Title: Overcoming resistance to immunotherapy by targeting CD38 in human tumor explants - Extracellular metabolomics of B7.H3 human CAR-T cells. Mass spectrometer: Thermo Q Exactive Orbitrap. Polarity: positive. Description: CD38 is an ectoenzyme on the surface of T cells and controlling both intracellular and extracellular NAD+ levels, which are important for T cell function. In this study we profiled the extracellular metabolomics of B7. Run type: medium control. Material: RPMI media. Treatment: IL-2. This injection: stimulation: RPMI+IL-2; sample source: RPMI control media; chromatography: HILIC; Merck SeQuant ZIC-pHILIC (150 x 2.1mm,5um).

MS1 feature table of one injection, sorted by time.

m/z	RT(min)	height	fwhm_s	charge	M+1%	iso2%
950.599	8.32	1.3e6	12	-	-	-
146.165	8.32	6.6e5	37	-	-	-
255.134	8.32	5.8e5	16	-	-	-
279.065	8.32	5.6e5	9	-	-	-
377.141	8.32	5.0e5	13	-	-	-
158.056	8.32	4.9e5	14	-	-	-
171.064	8.32	4.5e5	10	-	-	-
141.030	8.32	4.0e5	27	-	-	-
359.148	8.32	3.9e5	12	-	-	-
303.064	8.32	3.7e5	15	-	-	-
142.575	8.32	3.6e5	10	-	-	-
259.075	8.32	3.5e5	10	-	-	-
244.031	8.32	3.4e5	12	-	-	-
131.163	8.32	3.1e5	63	-	-	-
230.102	8.32	3.0e5	29	-	-	-
242.066	8.34	1.8e6	12	1	11	-
75.026	8.34	1.6e6	14	-	-	-
154.044	8.34	8.6e5	14	-	-	-
210.017	8.34	4.6e5	12	-	-	-
194.049	8.34	3.9e5	9	-	-	-
131.016	8.34	3.8e5	12	-	-	-
269.111	8.34	3.1e5	7	-	-	-
167.053	8.36	1.9e6	6	-	-	-
950.711	8.36	1.6e6	20	3	95	-
951.156	8.36	1.1e6	25	-	-	-
166.042	8.36	4.0e5	16	-	-	-
388.162	8.38	1.2e6	5	-	-	-
123.041	8.38	8.4e5	53	-	-	-
202.180	8.38	6.2e5	43	-	-	-
164.067	8.38	4.3e5	38	-	-	-
203.015	8.38	3.6e5	14	-	-	-
504.150	8.38	3.6e5	8	-	-	-
296.074	8.38	3.4e5	22	-	-	-
407.064	8.38	3.1e5	10	-	-	-
395.133	8.40	2.3e6	10	1	17	-
279.119	8.40	1.8e6	17	-	-	-
230.085	8.40	1.2e6	16	-	-	-
122.064	8.40	1.1e6	14	-	-	-
308.046	8.40	9.0e5	13	-	-	-
105.037	8.40	8.9e5	13	-	-	-
